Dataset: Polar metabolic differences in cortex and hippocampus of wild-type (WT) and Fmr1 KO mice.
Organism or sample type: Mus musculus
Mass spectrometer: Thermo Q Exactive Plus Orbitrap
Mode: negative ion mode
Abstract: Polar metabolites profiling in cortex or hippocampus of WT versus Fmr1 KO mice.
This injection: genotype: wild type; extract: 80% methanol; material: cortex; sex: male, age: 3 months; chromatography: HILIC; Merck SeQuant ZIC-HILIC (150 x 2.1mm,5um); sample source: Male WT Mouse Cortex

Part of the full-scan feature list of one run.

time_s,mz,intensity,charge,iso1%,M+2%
97,625.319,3.6e4,-,-,-
98,103.501,2.2e5,-,-,-
98,945.507,2.1e5,2,72,-
98,282.252,1.9e5,-,-,-
98,924.484,1.9e5,2,126,-
98,229.498,1.8e5,-,-,-
98,531.273,1.7e5,1,31,-
98,229.373,1.6e5,-,-,-
98,910.478,1.6e5,2,96,-
98,353.200,1.3e5,1,27,-
98,918.232,1.3e5,3,187,-
98,367.216,1.3e5,1,25,-
98,229.623,1.2e5,-,-,-
98,483.274,1.2e5,1,28,22
98,206.162,1.1e5,-,-,-
98,103.613,1.1e5,-,-,-
98,919.061,1.0e5,-,-,-
98,643.289,1.0e5,-,-,-
98,953.502,9.2e4,-,-,-
98,621.329,7.3e4,-,-,-
98,294.651,6.8e4,-,-,-
98,786.953,6.4e4,-,-,-
98,279.127,6.1e4,-,-,-
98,751.547,5.0e4,-,-,-
98,284.223,4.9e4,-,-,-
98,341.180,4.6e4,-,-,-
98,145.086,4.4e4,-,-,-
98,240.059,3.8e4,-,-,-
98,341.270,3.7e4,-,-,-
98,481.259,3.6e4,-,-,-
98,383.280,3.2e4,-,-,-
99,509.289,2.1e5,-,-,-
99,601.327,1.7e5,1,18,-
99,279.233,1.5e5,-,-,-
99,598.309,1.4e5,-,-,-
99,307.159,1.1e5,1,17,-
99,610.646,1.1e5,3,117,-
99,255.219,8.1e4,1,16,-
99,525.303,6.7e4,-,-,-
99,255.244,6.7e4,-,-,-
99,298.247,4.4e4,-,-,-
99,283.277,3.8e4,-,-,-
99,388.253,3.4e4,-,-,-
99,511.305,3.1e4,-,-,-
100,918.388,2.0e5,-,-,-
100,103.557,1.9e5,-,-,-
100,271.228,1.6e5,-,-,-
100,958.516,1.3e5,2,74,-
100,928.975,1.1e5,-,-,-
100,229.309,7.2e4,-,-,-
100,573.295,6.0e4,-,-,-
100,103.556,5.7e4,-,-,-
100,254.221,5.6e4,-,-,-
100,612.990,5.4e4,-,-,-
100,270.252,5.3e4,-,-,-
100,310.178,5.1e4,-,-,-
100,341.197,5.0e4,-,-,-
100,679.010,4.3e4,-,-,-
100,544.268,4.1e4,-,-,-
100,267.197,3.7e4,-,-,-
100,295.137,3.7e4,-,-,-
100,600.975,3.3e4,-,-,-
100,441.252,3.3e4,-,-,-
100,305.240,3.3e4,-,-,-
100,483.258,3.2e4,-,-,-
100,522.284,1.4e5,-,-,-
100,644.293,3.9e4,-,-,-
100,621.664,3.5e4,-,-,-
101,157.051,1.3e5,-,-,-
101,745.699,1.1e5,3,105,-
101,248.080,1.1e5,2,25,-
101,319.228,1.1e5,-,-,-
101,313.238,8.7e4,-,-,-
101,848.605,7.8e4,-,-,-
101,225.186,7.7e4,-,-,-
101,74.023,7.6e4,-,-,-
101,311.223,6.9e4,-,-,-
101,297.207,6.9e4,-,-,-
101,335.223,6.3e4,-,-,-
101,295.228,5.6e4,-,-,-
101,239.201,4.4e4,-,-,-
101,257.212,4.3e4,-,-,-
101,270.216,4.3e4,-,-,-
101,327.254,3.7e4,-,-,-
101,353.270,3.0e4,-,-,-
102,524.300,2.2e5,-,-,-
102,272.231,4.6e4,-,-,-
102,522.238,4.3e4,2,51,-
102,525.282,4.1e4,-,-,-
103,252.073,2.0e5,1,17,13
103,228.205,1.1e5,-,-,-
103,101.997,1.1e5,-,-,-
103,612.655,1.0e5,-,-,-
103,283.192,7.6e4,-,-,-
103,737.695,5.4e4,-,-,-
103,341.233,4.2e4,-,-,-
103,375.218,4.1e4,-,-,-
103,109.378,4.0e4,-,-,-
103,651.975,3.3e4,-,-,-
103,339.164,3.1e4,-,-,-
